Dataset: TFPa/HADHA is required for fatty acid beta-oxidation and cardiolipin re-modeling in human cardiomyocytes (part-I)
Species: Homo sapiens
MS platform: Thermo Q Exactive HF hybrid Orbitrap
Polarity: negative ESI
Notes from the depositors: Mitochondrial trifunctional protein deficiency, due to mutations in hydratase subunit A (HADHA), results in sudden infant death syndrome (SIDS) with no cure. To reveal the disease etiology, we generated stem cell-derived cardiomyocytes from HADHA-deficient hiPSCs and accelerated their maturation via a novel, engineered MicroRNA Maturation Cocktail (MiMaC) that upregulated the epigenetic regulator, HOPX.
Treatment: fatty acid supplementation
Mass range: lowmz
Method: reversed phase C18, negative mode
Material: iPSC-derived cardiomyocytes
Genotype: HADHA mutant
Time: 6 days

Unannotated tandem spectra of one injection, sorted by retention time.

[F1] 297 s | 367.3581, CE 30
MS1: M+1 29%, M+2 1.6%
[
92.0880:100,
103.1469:22,
178.6558:20,
217.5044:26,
217.5242:41,
249.9556:21
]

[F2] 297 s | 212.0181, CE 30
[
92.0494:32,
136.0427:22,
141.0004:28,
146.0965:49,
148.1122:100,
156.0115:20
]

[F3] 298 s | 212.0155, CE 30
[
92.0493:27,
134.0267:6,
136.0427:25,
141.0002:29,
146.0965:45,
148.1122:100,
156.0117:20
]

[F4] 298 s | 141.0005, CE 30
[
80.7196:100,
96.2576:91,
104.6296:87,
125.1732:96
]

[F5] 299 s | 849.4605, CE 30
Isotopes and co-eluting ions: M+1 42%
[
78.9578:15,
100.9324:6,
115.9197:12,
116.9273:8,
152.9951:8,
179.8918:11,
180.8991:6,
196.8939:9,
236.9264:8,
252.9203:5,
269.2491:27,
449.1405:11,
758.4212:13,
849.4612:100
]

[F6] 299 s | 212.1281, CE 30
[
92.0493:28,
134.0271:6,
136.0426:22,
141.0005:36,
146.0965:48,
148.1122:100,
156.0113:20
]

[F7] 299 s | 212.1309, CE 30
[
92.0493:30,
134.0272:7,
136.0429:21,
141.0005:32,
146.0965:46,
148.1122:100,
156.0117:20
]

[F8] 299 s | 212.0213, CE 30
[
92.0494:23,
136.0427:20,
141.0004:30,
146.0965:45,
148.1122:100,
156.0115:21,
212.0252:7
]

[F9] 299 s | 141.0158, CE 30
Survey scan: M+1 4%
[
86.1535:23,
93.2938:22,
114.0084:34,
124.3438:30,
141.0197:100
]

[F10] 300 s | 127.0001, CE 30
[
74.4834:95,
80.9205:100,
83.6531:100,
107.0960:96
]

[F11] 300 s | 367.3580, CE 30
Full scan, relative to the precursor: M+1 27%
[
91.8370:1,
367.3582:100
]

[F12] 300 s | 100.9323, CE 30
[
91.8200:3,
100.9323:100
]

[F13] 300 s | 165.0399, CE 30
[
149.0086:100,
165.0400:31
]

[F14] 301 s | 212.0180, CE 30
[
92.0494:30,
136.0428:21,
141.0005:30,
146.0965:47,
148.1122:100,
156.0116:20,
212.0145:7
]

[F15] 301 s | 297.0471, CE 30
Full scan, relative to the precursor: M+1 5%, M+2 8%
[
149.0086:31,
264.9845:20,
281.0161:15,
282.9942:2,
297.0471:100
]

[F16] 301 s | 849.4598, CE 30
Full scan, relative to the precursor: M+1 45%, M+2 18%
[
78.9579:21,
115.9197:17,
116.9271:18,
152.9946:10,
172.9541:9,
179.8916:17,
180.8992:8,
196.8943:15,
235.9190:8,
236.9256:13,
269.2491:34,
449.1400:14,
758.4213:20,
849.4600:100
]

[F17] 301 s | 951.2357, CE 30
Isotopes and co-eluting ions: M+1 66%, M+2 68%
[
74.9893:11,
91.0209:92,
93.0002:16,
149.0087:40,
165.0399:100,
223.0277:86,
239.0595:18,
297.0473:8,
304.2442:5
]

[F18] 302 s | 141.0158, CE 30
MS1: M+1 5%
[
114.0086:48,
127.9184:50,
141.0185:100
]

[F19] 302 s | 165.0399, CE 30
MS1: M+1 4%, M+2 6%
[
149.0086:100,
165.0400:33
]

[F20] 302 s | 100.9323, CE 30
[
99.9246:71,
100.9324:100,
101.0599:3
]

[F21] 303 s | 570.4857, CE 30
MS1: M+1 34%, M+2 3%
[
167.2049:10,
246.9482:9,
314.2875:10,
375.2383:11,
480.2975:100,
510.4960:38
]

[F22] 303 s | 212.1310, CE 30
[
92.0494:30,
134.0267:6,
136.0429:21,
141.0004:31,
146.0965:46,
148.1122:100,
156.0115:20
]

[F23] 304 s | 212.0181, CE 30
[
92.0493:29,
136.0426:22,
141.0006:34,
146.0965:45,
148.1122:100,
156.0116:19
]

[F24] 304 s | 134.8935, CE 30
[
99.9243:2,
121.9796:1,
134.8936:100
]

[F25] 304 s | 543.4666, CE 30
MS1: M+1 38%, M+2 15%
[
78.0707:33,
174.0871:30,
304.2417:100,
391.0459:29,
484.3171:31
]

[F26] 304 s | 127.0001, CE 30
[
91.4985:96,
106.1041:97,
109.5459:100
]

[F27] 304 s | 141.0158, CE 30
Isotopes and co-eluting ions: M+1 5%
[
141.0195:100,
141.0443:75
]

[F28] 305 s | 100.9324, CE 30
[
84.9506:1,
96.5917:1,
100.9324:100
]

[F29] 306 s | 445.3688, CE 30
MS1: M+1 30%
[
162.0678:64,
176.0840:4,
177.0914:100,
313.2585:5,
331.2675:8
]

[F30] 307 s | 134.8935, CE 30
[
99.9246:2,
134.8936:100
]

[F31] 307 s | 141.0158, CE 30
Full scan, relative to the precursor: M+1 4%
[
84.7710:84,
141.0190:100
]

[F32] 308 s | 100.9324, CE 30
[
79.8818:1,
90.9121:1,
100.9324:100
]

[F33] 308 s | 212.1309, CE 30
[
92.0493:25,
136.0428:19,
141.0004:26,
146.0964:46,
148.1122:100,
156.0115:19
]

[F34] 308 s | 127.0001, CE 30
[
71.0142:87,
103.5159:87,
106.8067:100
]

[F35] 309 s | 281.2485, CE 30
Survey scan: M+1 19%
[
131.8288:1,
281.2487:100
]

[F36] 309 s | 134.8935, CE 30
[
99.9247:2,
134.8936:100
]

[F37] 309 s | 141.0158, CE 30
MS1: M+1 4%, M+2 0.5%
[
74.4367:51,
127.7815:52,
141.0193:100
]

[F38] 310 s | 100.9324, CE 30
[
99.9246:73,
100.9324:100
]

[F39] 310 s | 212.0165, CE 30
[
92.0493:31,
134.0272:6,
136.0427:21,
141.0005:35,
146.0965:43,
148.1122:100,
156.0115:22,
212.0129:7
]

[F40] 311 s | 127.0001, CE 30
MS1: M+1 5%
[
73.0048:80,
73.0677:81,
81.0403:82,
87.9465:83,
89.1137:77,
103.0583:94,
123.0275:100
]

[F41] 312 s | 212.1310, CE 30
[
92.0494:27,
134.0267:6,
136.0427:20,
141.0004:33,
146.0966:43,
148.1122:100,
156.0113:21
]

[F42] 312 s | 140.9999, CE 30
[
97.3934:94,
100.7696:80,
106.4610:86,
114.0084:100
]

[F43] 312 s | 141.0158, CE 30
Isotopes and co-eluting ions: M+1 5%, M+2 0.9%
[
80.9321:65,
114.0084:100,
127.1200:74
]

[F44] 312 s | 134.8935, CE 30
[
99.9248:2,
134.8936:100
]

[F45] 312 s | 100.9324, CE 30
[
77.4859:1,
82.1617:1,
86.1237:2,
100.9324:100
]

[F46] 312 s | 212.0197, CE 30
[
92.0493:29,
136.0427:22,
141.0005:28,
146.0966:46,
148.1122:100,
156.0118:22
]

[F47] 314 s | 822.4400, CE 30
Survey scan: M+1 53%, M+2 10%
[
78.9578:51,
99.9244:13,
115.9192:6,
141.9593:27,
179.8913:33,
196.8944:38,
239.2382:27,
303.2345:28,
375.2298:33,
460.1652:10,
502.2036:24,
762.3967:41,
804.4290:29,
822.4398:100
]

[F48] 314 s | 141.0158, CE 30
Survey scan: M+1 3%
[
78.2318:31,
92.4003:35,
108.3811:29,
141.0187:100
]

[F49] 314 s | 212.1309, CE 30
[
92.0493:27,
136.0427:19,
141.0005:30,
146.0965:46,
148.1122:100,
156.0116:19
]

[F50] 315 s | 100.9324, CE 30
[
80.9275:1,
100.9324:100
]

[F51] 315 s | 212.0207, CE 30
[
92.0493:29,
134.0268:6,
136.0427:21,
141.0004:27,
146.0966:45,
148.1122:100,
156.0115:20
]

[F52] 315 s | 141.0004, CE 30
[
89.9248:61,
99.8448:64,
114.0085:100
]

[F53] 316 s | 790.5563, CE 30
[
78.9578:48,
168.0423:47,
169.0461:5,
715.5778:7,
716.5806:100
]

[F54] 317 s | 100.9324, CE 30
[
74.7230:1,
100.9324:100
]

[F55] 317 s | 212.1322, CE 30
[
92.0493:26,
134.0268:6,
136.0429:22,
141.0005:26,
146.0966:37,
148.1122:100,
156.0116:20,
212.1351:7
]

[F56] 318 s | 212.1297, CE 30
[
92.0493:30,
136.0425:21,
141.0004:35,
146.0965:45,
148.1121:100,
156.0113:22
]

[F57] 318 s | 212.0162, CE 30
[
92.0493:32,
136.0426:20,
141.0003:27,
146.0965:46,
148.1121:100,
156.0113:18
]

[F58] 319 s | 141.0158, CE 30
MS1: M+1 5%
[
105.9042:22,
114.0088:33,
141.0194:100
]

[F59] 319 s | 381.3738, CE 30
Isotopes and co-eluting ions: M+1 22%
[
95.3411:1,
263.9910:1,
304.2454:1,
381.3741:100
]

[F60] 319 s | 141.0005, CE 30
[
74.1280:79,
83.4169:100,
88.2073:86,
96.3574:84,
96.8945:89
]

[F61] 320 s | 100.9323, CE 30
[
75.5005:2,
100.9324:100
]

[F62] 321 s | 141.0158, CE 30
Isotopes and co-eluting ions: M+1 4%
[
72.1778:65,
80.6399:65,
113.0692:78,
141.0195:100
]

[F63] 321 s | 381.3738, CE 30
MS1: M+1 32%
[
304.2502:1,
381.3741:100
]

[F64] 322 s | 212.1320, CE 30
[
92.0494:26,
134.0270:6,
136.0428:23,
141.0003:27,
146.0965:43,
148.1122:100,
156.0116:20
]

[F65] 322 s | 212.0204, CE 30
[
92.0493:31,
134.0271:5,
136.0427:24,
141.0006:29,
146.0965:44,
148.1122:100,
156.0115:20
]

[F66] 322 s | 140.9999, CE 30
[
72.2143:94,
79.9814:81,
109.1847:100,
112.4474:92,
136.7191:91
]

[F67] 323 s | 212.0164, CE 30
[
92.0493:28,
136.0426:22,
141.0005:32,
146.0966:44,
148.1122:100,
156.0116:21
]

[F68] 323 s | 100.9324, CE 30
[
81.2078:3,
87.9907:3,
100.9323:100
]

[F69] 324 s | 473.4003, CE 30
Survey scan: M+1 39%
[
71.0727:1,
304.2463:6,
370.9832:2,
473.4001:100
]

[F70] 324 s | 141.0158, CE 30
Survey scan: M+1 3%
[
74.3959:25,
77.5520:26,
78.9537:27,
97.5800:25,
97.6454:30,
139.0500:28,
141.0191:100
]

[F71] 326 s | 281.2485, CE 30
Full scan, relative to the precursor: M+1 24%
[
225.0159:1,
281.2487:100
]

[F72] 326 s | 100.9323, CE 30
[
99.9247:72,
100.9324:100
]

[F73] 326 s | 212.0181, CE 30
[
92.0493:28,
134.0271:6,
136.0428:24,
141.0005:28,
146.0966:43,
148.1122:100,
156.0115:18
]

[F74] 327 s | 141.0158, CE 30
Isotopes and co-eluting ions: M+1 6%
[
77.7742:25,
88.1735:23,
95.8031:24,
114.0082:38,
141.0195:100
]

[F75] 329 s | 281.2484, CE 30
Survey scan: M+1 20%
[
281.1071:1,
281.2487:100
]

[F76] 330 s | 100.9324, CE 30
[
99.9246:61,
100.9324:100
]

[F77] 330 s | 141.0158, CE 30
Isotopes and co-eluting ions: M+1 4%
[
141.0195:100,
141.0454:77
]

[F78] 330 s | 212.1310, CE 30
[
92.0492:35,
134.0270:5,
136.0426:22,
141.0004:32,
146.0965:49,
148.1122:100,
156.0114:22
]

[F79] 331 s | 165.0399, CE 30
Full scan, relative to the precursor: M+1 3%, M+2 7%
[
149.0086:100,
165.0400:30
]

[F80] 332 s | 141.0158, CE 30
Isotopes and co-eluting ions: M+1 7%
[
109.5815:45,
126.8251:52,
130.3110:41,
141.0190:100
]

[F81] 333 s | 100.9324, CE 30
[
95.6510:2,
96.5882:2,
100.9324:100
]

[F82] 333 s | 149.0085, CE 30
[
74.9896:5,
93.0000:4,
100.9946:1,
149.0086:100
]

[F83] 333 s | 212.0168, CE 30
[
92.0494:32,
134.0269:5,
136.0424:19,
141.0004:31,
146.0965:44,
148.1122:100,
156.0116:22,
212.0138:6
]

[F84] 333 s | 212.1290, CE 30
[
92.0493:30,
134.0266:7,
136.0426:21,
141.0004:31,
146.0965:45,
148.1122:100,
156.0114:21
]

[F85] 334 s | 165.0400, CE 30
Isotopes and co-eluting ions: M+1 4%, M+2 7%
[
74.9895:4,
149.0086:100,
165.0400:30
]

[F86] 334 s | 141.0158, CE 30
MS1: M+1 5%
[
79.9550:24,
81.0343:21,
84.8664:21,
99.9717:22,
103.0753:19,
104.9711:25,
105.0355:21,
112.8869:23,
113.0405:21,
119.0148:20,
123.0982:26,
141.0195:100
]

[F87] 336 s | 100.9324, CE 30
[
86.3130:2,
96.2733:2,
100.9323:100
]

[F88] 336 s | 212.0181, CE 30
[
92.0494:30,
136.0426:22,
141.0005:30,
146.0965:42,
148.1122:100,
156.0116:23
]

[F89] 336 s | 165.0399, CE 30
[
149.0086:100,
165.0400:31
]

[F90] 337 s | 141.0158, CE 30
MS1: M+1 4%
[
74.0962:51,
117.1464:50,
141.0190:100
]

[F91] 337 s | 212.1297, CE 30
[
92.0493:27,
134.0271:6,
136.0427:22,
141.0005:29,
146.0965:47,
148.1122:100,
156.0117:21
]
